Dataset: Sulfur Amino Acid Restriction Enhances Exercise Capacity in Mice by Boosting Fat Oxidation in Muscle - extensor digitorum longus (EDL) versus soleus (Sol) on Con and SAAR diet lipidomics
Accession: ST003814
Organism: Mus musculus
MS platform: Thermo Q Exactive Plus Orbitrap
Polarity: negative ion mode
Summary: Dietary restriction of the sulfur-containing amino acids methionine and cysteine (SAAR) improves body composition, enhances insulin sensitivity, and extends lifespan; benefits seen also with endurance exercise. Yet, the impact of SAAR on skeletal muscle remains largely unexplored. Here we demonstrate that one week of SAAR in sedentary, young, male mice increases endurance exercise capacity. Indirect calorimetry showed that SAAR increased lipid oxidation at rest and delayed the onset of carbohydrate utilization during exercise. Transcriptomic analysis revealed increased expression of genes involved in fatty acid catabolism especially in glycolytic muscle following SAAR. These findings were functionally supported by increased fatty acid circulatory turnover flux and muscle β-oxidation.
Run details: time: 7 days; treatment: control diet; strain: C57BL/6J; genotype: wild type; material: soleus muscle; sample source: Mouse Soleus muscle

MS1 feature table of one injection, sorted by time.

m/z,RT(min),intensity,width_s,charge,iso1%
551.504,11.25,1.7e5,13,-,-
436.299,11.25,1.6e5,8,-,-
463.416,11.27,4.1e5,21,1,36
310.275,11.27,3.2e5,10,-,-
463.012,11.27,1.9e5,58,-,-
555.517,11.27,1.6e5,7,-,-
463.319,11.27,1.4e5,8,-,-
418.296,11.29,3.2e5,11,1,37
437.400,11.29,3.0e5,14,1,26
605.406,11.29,2.8e5,10,1,37
223.029,11.29,2.6e5,10,-,-
983.566,11.29,1.8e5,10,-,-
468.089,11.32,3.9e5,10,1,27
776.487,11.32,1.7e5,18,1,60
501.408,11.34,4.0e5,11,1,37
528.427,11.34,3.2e5,11,1,34
822.529,11.36,4.6e5,34,1,47
547.435,11.36,1.7e5,11,1,38
817.503,11.41,1.1e6,11,1,50
535.473,11.41,7.1e5,17,1,33
820.513,11.41,4.4e5,15,1,50
389.270,11.41,4.1e5,11,1,31
769.503,11.41,3.8e5,11,1,53
425.364,11.41,1.7e5,10,-,-
851.585,11.41,1.2e5,27,-,-
626.272,11.43,7.4e5,11,1,28
323.296,11.43,6.7e5,13,1,28
841.504,11.43,2.4e5,11,1,54
481.463,11.43,2.1e5,11,1,43
598.469,11.43,1.7e5,17,-,-
509.421,11.43,1.7e5,13,-,-
793.504,11.43,1.4e5,11,-,-
355.286,11.46,9.3e5,14,1,26
257.819,11.46,8.2e5,60,-,-
255.822,11.46,8.0e5,62,-,-
655.422,11.46,4.8e5,18,1,43
219.845,11.46,4.1e5,66,-,-
465.009,11.46,2.1e5,41,-,-
831.558,11.46,1.7e5,18,-,-
498.970,11.46,1.3e5,55,-,-
539.504,11.48,5.1e5,8,1,34
908.602,11.48,4.8e5,10,1,64
969.860,11.48,4.5e5,10,1,68
430.090,11.48,3.2e5,8,-,-
433.255,11.48,3.0e5,10,1,25
432.087,11.48,2.6e5,8,-,-
312.299,11.48,2.4e5,24,-,-
561.487,11.48,2.2e5,8,-,-
975.546,11.48,1.9e5,8,1,60
961.569,11.48,1.3e5,11,1,64
594.519,11.48,1.2e5,23,-,-
782.498,11.53,1.4e5,20,1,53
466.073,11.55,3.9e5,10,1,27
593.515,11.55,2.6e5,23,-,-
956.587,11.55,2.5e5,15,1,53
319.264,11.55,2.1e5,60,1,30
607.422,11.55,1.9e5,11,1,44
931.594,11.55,1.6e5,11,1,74
403.264,11.55,1.5e5,13,1,41
624.530,11.55,1.3e5,20,1,37
369.301,11.57,7.1e5,13,1,25
509.458,11.57,3.8e5,11,1,33
221.843,11.57,2.6e5,62,-,-
343.264,11.57,1.6e5,17,1,28
778.503,11.60,4.8e5,17,1,47
383.353,11.60,1.3e5,48,-,-
479.447,11.62,1.1e6,10,1,37
745.503,11.62,1.8e5,14,1,46
406.278,11.62,1.4e5,10,-,-
425.307,11.62,1.3e5,10,-,-
623.526,11.65,3.3e5,20,-,-
409.369,11.65,3.3e5,11,1,29
339.302,11.65,1.5e5,9,-,-
579.133,11.65,1.2e5,10,-,-
411.385,11.67,2.2e5,10,1,33
813.598,11.67,1.5e5,44,-,-
549.489,11.67,1.4e5,23,1,33
806.534,11.69,8.4e5,10,1,49
565.521,11.69,2.9e5,13,1,43
523.401,11.69,2.3e5,10,1,34
734.311,11.72,5.2e5,10,-,-
337.312,11.72,3.9e5,13,1,25
595.531,11.72,3.1e5,11,1,39
357.280,11.72,1.7e5,18,-,-
872.567,11.72,1.4e5,10,1,46
628.517,11.72,1.3e5,14,-,-
876.598,11.74,6.5e5,18,1,55
750.306,11.74,2.0e5,10,1,32
760.493,11.76,1.4e5,13,1,47
693.472,11.76,1.2e5,10,1,47
859.588,11.79,1.2e6,46,1,63
868.525,11.81,1.3e5,13,-,-
915.548,11.83,7.1e5,10,1,58
891.504,11.83,1.4e5,10,1,45
896.566,11.86,4.4e5,11,1,47
918.521,11.86,1.7e5,11,1,59
518.243,11.88,6.7e5,10,1,34
474.286,11.88,2.4e5,22,1,21
705.017,11.88,2.3e5,60,-,-
911.503,11.88,1.9e5,7,1,72
771.518,11.91,1.0e6,13,1,48
383.317,11.91,5.1e5,21,1,18
385.169,11.91,4.6e5,8,1,25
439.215,11.91,3.8e5,10,1,35
537.251,11.91,2.0e5,8,1,51
385.157,11.91,1.5e5,8,-,-
909.606,11.91,1.4e5,14,-,-
372.327,11.91,1.3e5,7,-,-
781.566,11.91,1.3e5,6,-,-
495.218,11.91,1.3e5,7,-,-
795.519,11.93,1.9e5,8,-,-
439.379,11.93,1.4e5,8,-,-
407.314,11.93,1.3e5,8,-,-
719.487,11.95,3.9e5,7,-,-
467.104,11.95,3.5e5,11,-,-
774.529,11.95,2.3e5,7,1,42
750.305,11.95,2.1e5,6,-,-
769.502,11.95,1.8e5,6,-,-
739.519,11.97,1.1e6,7,1,49
513.343,11.97,9.3e5,7,1,14
734.310,11.97,5.7e5,8,-,-
463.379,11.97,4.1e5,11,1,39
580.113,11.97,3.1e5,4,-,-
592.262,11.97,2.5e5,6,-,-
582.109,11.97,2.3e5,4,-,-
575.505,11.97,1.5e5,7,-,-
223.886,12.00,7.0e5,7,-,-
881.518,12.00,4.6e5,11,-,-
523.473,12.00,3.9e5,14,-,-
416.317,12.02,9.7e5,15,1,32
282.808,12.02,9.1e5,11,-,-
473.282,12.02,8.9e5,21,-,-
685.396,12.02,7.6e5,10,-,-
449.103,12.02,7.2e5,15,-,-
221.852,12.02,5.0e5,15,-,-
931.591,12.02,4.6e5,7,1,53
605.492,12.02,3.0e5,12,-,-
635.562,12.02,2.9e5,8,-,-
482.364,12.04,1.1e6,8,1,38
493.462,12.04,1.1e6,11,-,-
753.524,12.04,1.1e6,12,1,29
220.147,12.04,8.8e5,12,-,-
460.145,12.04,8.6e5,12,-,-
613.540,12.04,7.9e5,7,-,-
321.210,12.04,6.3e5,8,-,-
814.502,12.04,6.2e5,6,-,-
269.212,12.04,5.9e5,22,-,-
813.539,12.04,3.5e5,7,-,-
333.280,12.04,3.0e5,8,-,-
367.241,12.04,2.6e5,8,-,-
747.650,12.04,2.4e5,12,-,-
512.244,12.07,1.2e6,8,1,26
977.774,12.07,1.0e6,7,1,48
459.143,12.07,1.0e6,11,-,-
389.268,12.07,9.2e5,8,-,-
828.518,12.07,8.9e5,8,-,-
353.200,12.07,8.7e5,12,-,-
567.110,12.07,8.4e5,8,-,-
279.163,12.07,7.3e5,10,-,-
857.518,12.07,6.9e5,7,1,48
381.241,12.07,6.4e5,11,-,-
282.506,12.07,6.2e5,7,-,-
250.054,12.07,6.2e5,8,-,-
595.530,12.07,5.7e5,10,-,-
284.030,12.07,3.5e5,14,-,-
299.259,12.07,3.1e5,12,-,-
956.544,12.07,2.2e5,11,-,-
967.881,12.07,2.1e5,12,-,-
283.722,12.09,9.9e5,11,-,-
458.145,12.09,9.3e5,12,-,-
455.145,12.09,7.8e5,12,-,-
581.514,12.09,6.8e5,7,-,-
567.968,12.09,6.2e5,11,-,-
762.634,12.09,5.8e5,12,-,-
621.546,12.09,5.7e5,10,-,-
523.400,12.09,5.3e5,6,-,-
395.244,12.09,5.1e5,12,-,-
397.226,12.09,4.8e5,10,-,-
242.176,12.09,4.7e5,11,-,-
441.252,12.09,2.5e5,12,-,-
997.762,12.09,2.3e5,11,-,-
468.186,12.11,1.0e6,12,-,-
844.513,12.11,8.3e5,7,-,-
379.252,12.11,6.6e5,14,-,-
692.401,12.11,6.3e5,12,-,-
409.368,12.11,6.0e5,11,-,-
565.520,12.11,5.6e5,12,-,-
739.406,12.11,5.4e5,12,-,-
384.191,12.11,5.2e5,11,-,-
468.150,12.11,5.0e5,8,-,-
833.519,12.11,4.8e5,14,-,-
457.143,12.11,4.8e5,14,-,-
505.463,12.11,4.0e5,24,-,-
494.466,12.11,2.4e5,14,-,-
477.431,12.14,7.8e5,12,-,-
470.183,12.14,6.2e5,10,-,-
219.855,12.14,5.0e5,14,-,-
563.504,12.14,4.8e5,18,1,37
236.105,12.14,4.2e5,15,-,-
509.494,12.14,4.0e5,10,-,-
